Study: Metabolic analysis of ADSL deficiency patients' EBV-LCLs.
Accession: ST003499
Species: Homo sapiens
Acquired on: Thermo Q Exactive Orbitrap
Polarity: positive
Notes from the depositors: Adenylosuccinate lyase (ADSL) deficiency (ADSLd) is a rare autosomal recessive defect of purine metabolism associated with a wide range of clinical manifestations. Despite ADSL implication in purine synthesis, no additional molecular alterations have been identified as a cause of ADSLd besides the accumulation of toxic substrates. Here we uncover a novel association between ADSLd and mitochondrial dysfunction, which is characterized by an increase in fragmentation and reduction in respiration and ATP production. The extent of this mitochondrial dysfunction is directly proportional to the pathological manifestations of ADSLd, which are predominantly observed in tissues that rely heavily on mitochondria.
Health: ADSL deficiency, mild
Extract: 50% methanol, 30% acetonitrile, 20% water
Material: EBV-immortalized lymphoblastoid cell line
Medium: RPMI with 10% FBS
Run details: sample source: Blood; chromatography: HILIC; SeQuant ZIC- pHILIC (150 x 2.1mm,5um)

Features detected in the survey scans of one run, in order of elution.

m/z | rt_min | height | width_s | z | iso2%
206.140 | 13.89 | 7.9e4 | 281 | - | -
714.726 | 13.94 | 2.2e5 | 28 | - | -
714.978 | 13.94 | 1.3e5 | 28 | - | -
216.066 | 13.96 | 3.4e5 | 295 | - | -
214.647 | 13.96 | 1.3e5 | 14 | - | -
250.038 | 13.96 | 9.0e4 | 8 | - | -
300.202 | 13.98 | 2.1e5 | 409 | - | -
445.165 | 13.98 | 9.1e4 | 56 | - | -
275.104 | 14.00 | 1.7e5 | 158 | - | -
623.317 | 14.00 | 1.5e5 | 6 | - | -
139.050 | 14.00 | 1.4e5 | 14 | - | -
372.186 | 14.00 | 8.4e4 | 239 | - | -
155.107 | 14.00 | 8.2e4 | 33 | - | -
98.984 | 14.02 | 3.8e5 | 20 | - | -
185.129 | 14.08 | 8.2e5 | 12 | 2 | -
298.187 | 14.08 | 2.6e5 | 14 | - | -
714.892 | 14.08 | 9.3e4 | 6 | - | -
526.431 | 14.11 | 8.2e4 | 116 | - | -
212.105 | 14.13 | 2.1e5 | 44 | - | -
306.871 | 14.13 | 1.3e5 | 115 | - | -
714.558 | 14.15 | 1.0e5 | 6 | - | -
831.921 | 14.15 | 9.8e4 | 18 | - | -
598.068 | 14.15 | 7.9e4 | 5 | - | -
357.250 | 14.17 | 3.8e5 | 14 | - | -
714.809 | 14.17 | 9.6e4 | 9 | - | -
168.066 | 14.17 | 8.2e4 | 22 | - | -
242.907 | 14.17 | 8.2e4 | 109 | - | -
98.984 | 14.19 | 3.3e5 | 9 | - | -
127.050 | 14.19 | 2.1e5 | 396 | - | -
284.889 | 14.19 | 2.1e5 | 100 | - | -
193.095 | 14.19 | 1.8e5 | 130 | - | -
111.067 | 14.19 | 1.6e5 | 288 | - | -
139.050 | 14.19 | 1.5e5 | 15 | - | -
117.066 | 14.19 | 1.3e5 | 382 | - | -
228.084 | 14.19 | 1.2e5 | 138 | - | -
164.930 | 14.21 | 7.0e5 | 195 | - | -
87.092 | 14.21 | 3.6e5 | 121 | - | -
179.128 | 14.21 | 3.6e5 | 13 | - | -
712.792 | 14.21 | 8.8e4 | 25 | - | -
209.069 | 14.21 | 8.1e4 | 47 | - | -
